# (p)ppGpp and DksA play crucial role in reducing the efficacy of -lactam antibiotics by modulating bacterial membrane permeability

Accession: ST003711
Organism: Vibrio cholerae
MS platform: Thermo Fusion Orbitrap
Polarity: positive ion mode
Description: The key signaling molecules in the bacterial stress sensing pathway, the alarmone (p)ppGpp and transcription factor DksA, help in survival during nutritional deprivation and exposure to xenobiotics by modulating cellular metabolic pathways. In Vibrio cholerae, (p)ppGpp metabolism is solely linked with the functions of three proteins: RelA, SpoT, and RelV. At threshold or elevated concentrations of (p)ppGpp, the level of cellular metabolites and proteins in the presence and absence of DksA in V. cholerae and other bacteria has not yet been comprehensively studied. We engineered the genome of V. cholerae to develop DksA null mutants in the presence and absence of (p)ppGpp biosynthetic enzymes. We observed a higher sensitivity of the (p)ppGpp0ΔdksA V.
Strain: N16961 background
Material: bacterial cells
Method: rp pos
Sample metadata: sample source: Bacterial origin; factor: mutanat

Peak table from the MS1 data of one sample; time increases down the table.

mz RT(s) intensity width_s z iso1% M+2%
141.0910 252 1.4e4 18 - - -
183.1015 252 1.0e4 30 - - -
203.1794 252 9.8e3 48 - - -
225.1827 252 5.9e3 19 - - -
403.1276 254 4.0e4 273 - - -
378.1020 254 1.2e4 14 - - -
224.0779 254 7.9e3 25 - - -
348.1595 254 7.4e3 21 - - -
222.1125 254 6.6e3 58 - - -
476.2353 254 6.2e3 7 - - -
442.3012 254 5.5e3 14 - - -
359.3157 254 4.8e3 16 - - -
203.1067 254 4.7e3 12 - - -
241.9541 254 4.3e3 16 - - -
268.0792 256 4.5e4 5 - - -
148.9758 256 3.6e4 87 - - -
601.6615 256 2.5e4 9 - - -
165.0910 256 2.4e4 60 - - -
455.4073 256 5.9e3 18 - - -
237.1838 256 5.1e3 34 - - -
239.2370 256 4.2e3 25 - - -
793.2735 258 1.8e4 7 - - -
227.0639 258 1.5e4 18 - - -
205.0819 258 9.8e3 23 - - -
229.2162 258 8.7e3 62 - - -
345.2133 259 2.5e4 9 - - -
208.1332 259 1.5e4 14 - - -
444.0672 259 1.3e4 19 - - -
129.0546 259 8.0e3 41 - - -
174.1277 259 6.2e3 51 - - -
630.6517 261 4.4e4 7 2 45 -
627.6430 261 3.5e4 11 2 49 -
635.6278 261 3.4e4 5 2 45 -
620.6480 261 2.4e4 5 - - -
638.6337 261 2.2e4 7 - - -
641.6423 261 1.6e4 9 - - -
635.1247 261 1.5e4 5 - - -
128.0707 261 8.2e3 181 - - -
357.2497 261 7.3e3 14 - - -
175.1329 261 6.6e3 39 - - -
405.1981 263 1.8e4 9 - - -
306.2429 263 4.2e3 23 - - -
320.0718 265 3.4e4 7 - - -
318.1660 265 3.0e4 7 - - -
363.1763 265 2.3e4 7 - - -
317.6740 265 1.8e4 7 - - -
138.0550 265 1.6e4 14 - - -
376.0329 265 1.3e4 7 - - -
104.0707 265 6.0e3 18 - - -
205.1224 265 5.6e3 151 - - -
139.0503 265 4.0e3 18 - - -
215.1390 267 2.1e4 14 - - -
375.1876 267 1.0e4 21 - - -
192.1383 267 9.5e3 19 - - -
241.1799 267 5.2e3 30 - - -
374.6304 268 3.1e4 5 - - -
127.0503 268 2.5e4 11 - - -
586.1885 268 1.6e4 12 - - -
348.1766 270 2.9e4 9 - - -
100.0758 270 1.6e4 32 - - -
149.0598 272 2.2e4 7 - - -
381.6382 272 2.2e4 7 - - -
311.6873 272 1.8e4 7 - - -
212.0530 272 1.7e4 16 - - -
418.2297 272 1.3e4 7 - - -
190.0710 272 5.4e3 18 - - -
320.0966 274 3.5e4 7 - - -
332.1817 274 3.0e4 5 - - -
768.1223 274 1.5e4 16 - - -
830.3395 275 3.3e4 7 - - -
395.6771 275 3.1e4 11 - - -
141.0910 275 1.5e4 12 - - -
359.2290 275 1.1e4 9 - - -
208.1777 275 5.3e3 18 - - -
547.1649 277 2.5e4 7 - - -
385.6954 277 1.8e4 9 - - -
302.1716 277 1.2e4 12 - - -
193.1223 277 4.8e3 12 - - -
173.1536 277 4.7e3 14 - - -
361.2082 279 1.3e4 12 - - -
120.9808 279 1.2e4 19 - - -
362.1922 279 1.1e4 12 - - -
356.0695 279 6.5e3 20 - - -
241.9541 279 5.6e3 21 - - -
229.1799 279 5.5e3 43 - - -
317.1820 281 1.4e4 14 - - -
290.1711 281 1.1e4 16 - - -
389.2033 281 8.5e3 23 - - -
150.1125 281 5.1e3 32 - - -
162.9914 282 4.0e4 71 - - -
417.2339 282 1.3e4 16 - - -
520.1390 282 7.4e3 25 - - -
125.1326 282 6.2e3 27 - - -
117.9894 282 6.0e3 37 - - -
163.1482 282 5.4e3 14 - - -
129.0303 282 4.8e3 14 - - -
242.2196 282 4.3e3 18 - - -
246.1449 284 3.1e4 14 - - -
156.1465 284 6.0e3 9 - - -
370.1360 284 5.6e3 20 - - -
211.2057 284 5.5e3 204 - - -
277.2486 284 5.0e3 12 - - -
176.9845 284 4.9e3 51 - - -
419.2138 286 9.4e3 21 - - -
183.1013 286 7.9e3 18 - - -
136.1050 286 5.6e3 43 - - -
411.0209 286 5.1e3 18 - - -
145.0860 286 4.3e3 21 - - -
139.0182 288 1.9e4 217 - - -
115.0388 288 1.9e4 5 - - -
181.9872 288 1.7e4 248 - - -
316.1868 288 9.7e3 9 - - -
548.0905 288 8.3e3 11 - - -
238.0790 288 6.1e3 121 - - -
392.2878 288 4.1e3 9 - - -
537.0994 290 2.3e4 14 2 47 -
283.1265 290 1.2e4 11 - - -
393.0833 290 8.9e3 337 - - -
155.0703 290 6.9e3 52 - - -
307.1905 290 6.7e3 34 - - -
136.0758 290 6.1e3 23 - - -
479.1433 290 5.4e3 41 - - -
250.1034 291 4.5e4 18 - - -
215.0662 291 4.1e4 20 - - -
187.0713 291 2.7e4 18 - - -
271.0327 291 2.3e4 18 - - -
400.1465 291 1.6e4 9 - - -
298.0820 291 1.0e4 57 - - -
147.0139 291 9.2e3 202 - - -
563.5549 291 6.7e3 16 - - -
131.0704 291 6.2e3 121 - - -
173.0785 291 4.8e3 14 - - -
318.1661 293 2.2e4 9 - - -
214.0897 293 8.3e3 376 - - -
421.3223 293 7.2e3 217 - - -
275.1238 293 6.3e3 9 - - -
299.1264 293 5.7e3 80 - - -
297.1058 293 5.5e3 9 - - -
357.0670 293 5.5e3 34 - - -
85.0286 293 5.2e3 30 - - -
88.0395 293 3.9e3 9 - - -
346.1974 295 3.8e4 7 - - -
274.1762 295 3.1e4 11 - - -
217.1047 295 2.6e4 11 - - -
195.1228 295 2.0e4 9 - - -
334.1974 295 1.5e4 9 - - -
151.9746 295 4.8e3 20 - - -
212.1212 297 2.7e4 7 - - -
423.2351 297 1.8e4 7 - - -
422.2218 297 1.3e4 7 - - -
123.0441 297 1.0e4 9 - - -
165.1387 297 4.8e3 23 - - -
139.1392 297 3.9e3 14 - - -
295.0902 298 1.1e4 7 - - -
183.1015 298 9.2e3 12 - - -
273.1082 298 6.9e3 9 - - -
154.9557 298 5.2e3 21 - - -
205.0120 298 5.1e3 35 - - -
281.0514 298 5.1e3 9 - - -
247.1289 300 4.3e4 9 - - -
265.2527 300 6.8e3 64 - - -
158.0812 300 3.9e3 27 - - -
137.0296 300 3.9e3 12 - - -
456.0461 302 4.0e4 7 - - -
243.1340 302 3.7e4 7 - - -
385.7423 302 1.3e4 12 2 70 -
227.1643 302 5.6e3 41 - - -
129.0660 302 4.2e3 23 - - -
332.1816 304 4.0e4 9 - - -
304.1868 304 3.0e4 12 - - -
198.9849 304 2.6e4 220 - - -
664.1721 304 2.4e4 5 - - -
333.1853 304 2.2e4 147 - - -
300.1919 304 1.6e4 11 - - -
203.1067 304 3.9e3 14 - - -
199.0941 304 3.5e3 18 - - -
185.0421 306 5.8e3 7 - - -
346.2225 307 4.6e4 5 - - -
290.1711 307 1.1e4 5 - - -
150.0059 307 6.0e3 39 - - -
125.0427 307 5.1e3 9 - - -
581.7593 309 2.2e4 7 2 67 -
359.2655 309 8.9e3 12 - - -
741.2917 311 4.5e4 5 - - -
315.1552 313 7.8e3 7 - - -
110.1046 313 6.2e3 39 - - -
520.1391 313 5.4e3 12 - - -
383.1678 313 4.6e3 12 - - -
86.0966 313 3.9e3 9 - - -
258.1700 314 4.7e4 7 - - -
517.2619 314 1.3e4 7 - - -
177.0071 314 5.9e3 73 - - -
185.0057 314 5.1e3 12 - - -
242.2196 314 3.9e3 21 - - -
752.2254 316 3.6e4 5 - - -
376.6160 316 3.5e4 5 - - -
247.6398 316 3.5e4 9 - - -
433.2296 316 1.6e4 7 - - -
384.5984 316 1.2e4 5 - - -
345.0430 316 9.6e3 21 - - -
193.0288 316 7.4e3 51 - - -
250.2014 316 4.9e3 32 - - -
377.2076 318 3.6e4 9 - - -
113.0598 318 1.9e4 383 - - -
332.2797 318 5.2e3 53 - - -
113.0190 318 5.1e3 37 - - -
265.1961 320 2.3e4 11 2 25 -
280.1292 320 1.8e4 9 - - -
444.2454 320 1.4e4 5 - - -
169.0471 320 8.6e3 21 - - -
357.2134 320 6.1e3 7 - - -
457.6785 321 2.8e4 9 - - -
176.0740 321 8.5e3 7 - - -
153.0525 321 8.2e3 57 - - -
370.1360 321 7.9e3 12 - - -
163.0182 321 6.4e3 13 - - -
140.9525 321 6.2e3 21 - - -
165.1274 321 6.2e3 138 - - -
172.9770 321 4.4e3 25 - - -
332.2180 323 3.4e4 13 - - -
300.1918 323 3.3e4 9 - - -
165.0909 323 1.9e4 14 - - -
553.1778 323 1.1e4 7 - - -
149.1326 323 7.1e3 69 - - -
161.0961 323 5.5e3 73 - - -
139.0754 325 2.1e4 13 - - -
442.3011 325 7.3e3 52 - - -
162.9914 327 4.4e4 62 - - -
121.0077 327 3.2e4 302 - - -
141.0910 327 1.6e4 25 - - -
183.1015 327 1.2e4 23 - - -
359.2290 327 1.1e4 11 - - -
464.1435 327 1.0e4 289 - - -
348.1595 327 8.2e3 163 - - -
430.0887 327 6.3e3 16 - - -
356.0696 327 6.3e3 28 - - -
375.0952 327 6.1e3 25 - - -
165.1387 327 5.5e3 13 - - -
229.2162 327 4.8e3 21 - - -
181.0838 327 4.4e3 43 - - -
223.0960 327 4.0e3 9 - - -
504.2615 329 4.3e4 5 2 41 -
149.9974 329 8.9e3 279 - - -
151.1482 329 6.2e3 176 - - -
181.0020 329 6.1e3 29 - - -
141.0660 329 4.8e3 13 - - -
158.0812 329 4.0e3 14 - - -
350.5297 330 2.2e4 7 - - -
136.0618 330 2.1e4 13 - - -
281.2476 330 7.1e3 178 - - -
125.1326 330 5.6e3 34 - - -
112.0758 330 5.0e3 78 - - -
203.1067 330 4.9e3 18 - - -
227.0791 332 4.2e4 7 - - -
364.6173 332 3.8e4 9 - - -
261.1309 332 3.5e4 13 - - -
227.1754 332 2.5e4 5 - - -
384.7722 332 1.0e4 16 - - -
156.1465 332 6.5e3 155 - - -
203.1278 332 5.9e3 75 - - -
81.0530 332 5.6e3 18 - - -
173.0788 332 5.4e3 53 - - -
193.0288 332 5.3e3 69 - - -
164.1363 332 5.0e3 11 - - -
239.1490 334 2.8e4 9 - - -
332.1817 334 2.1e4 7 - - -
161.9814 334 9.3e3 225 - - -
348.1766 334 8.9e3 12 - - -
183.1015 334 8.6e3 16 - - -
129.0546 334 7.5e3 27 - - -
255.2684 334 5.1e3 41 - - -
139.0503 334 4.6e3 34 - - -
330.2024 336 3.6e4 7 - - -
148.9758 336 3.1e4 29 - - -
423.2400 336 3.1e4 7 2 45 -
540.7335 336 2.6e4 9 - - -
318.1660 336 1.2e4 16 - - -
149.0809 336 5.4e3 23 - - -
165.1638 336 5.0e3 12 - - -
598.1799 336 4.9e3 18 - - -
143.9969 336 4.6e3 21 - - -
231.0434 339 2.8e4 9 - - -
281.1133 339 2.6e4 7 - - -
529.2657 339 2.5e4 9 3 79 -
165.0910 339 1.7e4 25 - - -
253.0253 339 1.6e4 7 - - -
173.0288 339 8.0e3 218 - - -
222.1489 339 6.7e3 7 - - -
136.1050 339 6.1e3 27 - - -
243.1955 339 5.9e3 14 - - -
270.2509 339 4.6e3 16 - - -
167.0131 341 3.5e4 273 - - -
362.1923 341 2.7e4 11 - - -
203.0162 341 9.3e3 126 - - -
225.1851 341 6.7e3 174 - - -
136.0757 341 5.2e3 29 - - -
196.0039 343 2.5e4 12 - - -
171.0628 343 1.8e4 21 - - -
792.0808 343 1.8e4 7 - - -
251.1447 343 1.6e4 7 - - -
256.0928 343 1.1e4 9 - - -
478.1463 343 1.1e4 296 - - -
730.2430 343 5.2e3 18 - - -
185.0808 345 1.7e4 12 - - -
390.1870 345 9.4e3 7 - - -
480.2475 345 7.7e3 11 - - -
596.9226 345 7.4e3 7 - - -
168.0080 345 4.3e3 25 - - -
171.1744 346 6.7e3 78 - - -
95.0605 346 3.7e3 21 - - -
250.2013 348 5.4e3 12 - - -
194.1468 348 4.8e3 11 - - -
212.0530 348 4.8e3 12 - - -
152.9692 348 4.4e3 23 - - -
102.0093 348 3.7e3 12 - - -
483.7317 350 2.8e4 7 - - -
300.1919 350 1.5e4 9 - - -
504.2676 350 1.0e4 11 - - -
343.1985 350 7.3e3 11 - - -
129.0545 350 6.8e3 12 - - -
128.1071 350 5.6e3 98 - - -
167.0683 350 4.0e3 12 - - -
359.2654 352 4.5e4 7 - - -
474.2559 352 4.2e4 9 - - -
180.1363 352 3.9e4 5 - - -
314.2075 352 3.7e4 7 - - -
263.1390 352 3.6e4 5 - - -
237.0793 352 3.4e4 323 - - -
588.2989 352 1.7e4 7 - - -
359.8856 352 7.4e3 9 3 53 -
349.7010 352 7.2e3 7 - - -
177.9924 352 6.3e3 16 - - -
149.0962 352 6.2e3 52 - - -
356.0696 352 6.0e3 27 - - -
299.1264 352 5.8e3 76 - - -
72.0809 352 5.6e3 16 - - -
256.0792 352 5.5e3 16 - - -
242.2196 352 5.1e3 14 - - -
473.2721 354 2.3e4 7 - - -
343.7079 354 1.6e4 7 2 54 -
286.1762 354 8.5e3 11 - - -
259.2268 354 8.0e3 259 - - -
390.1114 354 5.7e3 21 - - -
193.1223 354 5.7e3 27 - - -
251.2007 354 4.6e3 25 - - -
141.0659 354 4.4e3 11 - - -
236.2090 354 4.1e3 11 - - -
163.0183 354 3.8e3 11 - - -
130.1591 355 1.4e4 34 - - -
255.1721 355 1.1e4 169 - - -
154.9557 355 5.3e3 21 - - -
172.1414 355 5.3e3 52 - - -
117.1023 355 5.2e3 60 - - -
284.9287 355 5.0e3 14 - - -
180.1020 357 1.6e4 5 - - -
155.0679 357 1.6e4 397 - - -
203.1642 357 8.4e3 291 - - -
479.1433 357 8.0e3 126 - - -
115.0385 357 5.8e3 32 - - -
257.2111 357 4.3e3 14 - - -
162.9914 359 3.7e4 9 - - -
404.1269 359 1.0e4 270 - - -
248.9674 359 6.9e3 154 - - -
469.0991 359 6.5e3 20 - - -
172.9770 359 4.6e3 16 - - -
81.0172 359 4.2e3 9 - - -
183.1016 361 1.1e4 66 - - -
208.1777 361 7.6e3 160 - - -
215.0663 361 5.9e3 27 - - -
164.9798 361 5.4e3 94 - - -
302.1444 361 4.9e3 25 - - -
227.2370 361 4.9e3 37 - - -
137.0596 361 4.6e3 23 - - -
250.2013 361 4.5e3 34 - - -
110.1046 361 4.4e3 20 - - -
344.1818 362 1.2e4 7 - - -
284.2948 362 1.2e4 327 - - -
225.1824 362 1.1e4 224 - - -
512.2707 362 1.1e4 11 - - -
298.0820 362 9.1e3 34 - - -
280.9936 362 7.9e3 201 - - -
150.0059 362 5.8e3 53 - - -
359.3159 362 3.9e3 12 - - -
217.1799 364 2.8e4 513 - - -
261.1445 364 1.7e4 11 - - -
227.1754 364 7.4e3 9 - - -
305.1571 366 3.4e4 7 - - -
283.1752 366 3.3e4 9 - - -
467.1021 366 2.4e4 334 - - -
138.0550 366 1.4e4 32 - - -
161.0122 366 1.1e4 170 - - -
151.0753 366 8.7e3 25 - - -
136.1050 366 6.8e3 83 - - -
129.0544 366 6.5e3 21 - - -
118.0500 366 6.4e3 209 - - -
177.9925 366 4.8e3 27 - - -
300.1987 368 2.4e4 7 2 39 -
401.2192 368 1.6e4 7 - - -
91.0391 368 1.2e4 234 - - -
431.2504 368 8.4e3 11 - - -
